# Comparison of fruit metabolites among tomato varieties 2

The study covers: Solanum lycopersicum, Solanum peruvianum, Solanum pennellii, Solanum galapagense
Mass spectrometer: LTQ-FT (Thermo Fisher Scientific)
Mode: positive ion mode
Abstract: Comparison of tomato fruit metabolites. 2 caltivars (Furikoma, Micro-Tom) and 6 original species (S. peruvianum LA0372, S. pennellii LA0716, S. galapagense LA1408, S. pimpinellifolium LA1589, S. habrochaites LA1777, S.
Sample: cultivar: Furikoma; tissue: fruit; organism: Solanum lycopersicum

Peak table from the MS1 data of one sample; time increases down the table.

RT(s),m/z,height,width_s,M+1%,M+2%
650,625.275,5.9e3,28,-,-
651,813.217,3.2e4,13,-,-
651,182.081,3.2e4,24,-,-
651,738.322,1.2e4,16,-,-
651,792.287,1.1e4,5,-,-
651,310.113,7.3e3,14,-,-
651,378.046,5.3e3,23,-,-
653,249.206,3.0e4,8,-,-
653,311.124,2.1e4,17,-,-
654,376.041,1.7e4,9,-,-
654,818.912,1.6e4,33,-,-
654,610.294,9.7e3,61,-,-
654,906.928,5.2e3,6,-,-
656,811.377,6.7e3,26,-,-
657,182.081,3.1e4,11,-,-
657,224.185,5.9e3,24,-,-
659,223.108,2.0e4,13,-,-
659,1139.649,8.3e3,26,-,-
659,834.405,6.9e3,22,-,-
659,377.046,4.9e3,12,-,-
661,173.128,2.2e4,7,-,-
661,204.087,6.9e3,15,-,-
661,380.036,6.7e3,43,-,-
661,610.198,4.4e3,19,-,-
666,810.932,6.6e3,26,-,-
667,284.099,4.4e4,17,-,-
667,308.081,2.3e4,8,-,-
667,198.185,1.3e4,33,-,-
667,207.159,1.3e4,42,-,-
667,308.000,1.1e4,70,-,-
667,755.062,6.8e3,34,-,-
667,307.077,5.4e3,14,-,-
667,307.088,3.7e3,9,-,-
669,613.158,4.2e4,14,19,-
669,182.081,2.7e4,9,-,-
669,403.096,1.6e4,10,-,-
669,382.028,1.2e4,9,-,-
671,1101.662,6.6e3,12,-,-
673,132.102,1.2e4,14,-,-
673,1118.719,1.1e4,90,-,-
673,204.087,7.8e3,17,-,-
674,182.081,2.5e4,19,-,-
674,1495.778,1.0e4,15,-,-
674,553.260,8.8e3,10,-,-
674,380.020,3.1e3,12,-,-
678,294.266,1.0e4,17,-,-
678,812.417,8.9e3,38,-,-
678,245.077,7.6e3,22,-,-
678,906.426,6.4e3,15,-,-
678,376.028,6.1e3,26,-,-
679,541.280,8.8e3,30,-,-
679,324.129,8.3e3,19,-,-
679,382.029,8.1e3,10,-,-
681,380.300,1.8e4,31,-,-
681,195.088,1.4e4,37,-,-
681,819.414,7.6e3,17,-,-
681,753.063,7.0e3,25,-,-
681,163.060,5.1e3,25,-,-
683,249.206,2.9e4,23,-,-
683,540.611,2.2e4,56,-,-
683,174.132,5.6e3,21,-,-
685,811.376,6.1e3,36,-,-
685,287.222,5.6e3,20,-,-
688,364.065,2.7e4,7,-,-
688,252.217,9.5e3,86,-,-
688,551.351,9.3e3,37,-,-
688,143.118,9.1e3,16,-,-
688,224.185,7.1e3,22,-,-
688,325.113,5.5e3,13,-,-
688,540.603,5.5e3,17,-,-
690,391.284,1.1e4,53,-,-
690,322.107,9.9e3,7,-,-
690,378.082,4.4e3,12,-,-
692,1033.343,3.0e4,6,-,-
692,810.432,1.2e4,20,-,-
692,324.207,1.1e4,28,-,-
692,268.061,5.9e3,22,-,-
694,236.184,2.7e4,18,-,-
694,810.397,2.6e4,17,-,-
694,235.182,1.6e4,39,-,-
694,198.185,1.3e4,29,-,-
694,609.298,8.6e3,25,-,-
694,539.621,8.5e3,13,-,-
696,625.275,5.5e3,18,-,-
697,286.102,5.3e4,13,-,-
697,249.206,3.5e4,18,-,-
697,540.946,2.3e4,27,-,-
697,1119.723,8.8e3,23,-,-
697,382.029,8.0e3,11,-,-
701,245.075,1.9e4,25,-,-
701,266.232,1.6e4,46,-,-
703,324.207,1.3e4,11,-,-
703,285.102,8.2e3,36,-,-
703,811.435,6.3e3,24,-,-
703,250.209,5.9e3,32,-,-
703,284.095,4.7e3,20,-,-
705,142.097,9.2e3,34,-,-
705,286.097,8.3e3,7,-,-
707,132.101,2.7e4,9,-,-
708,755.058,7.7e3,16,-,-
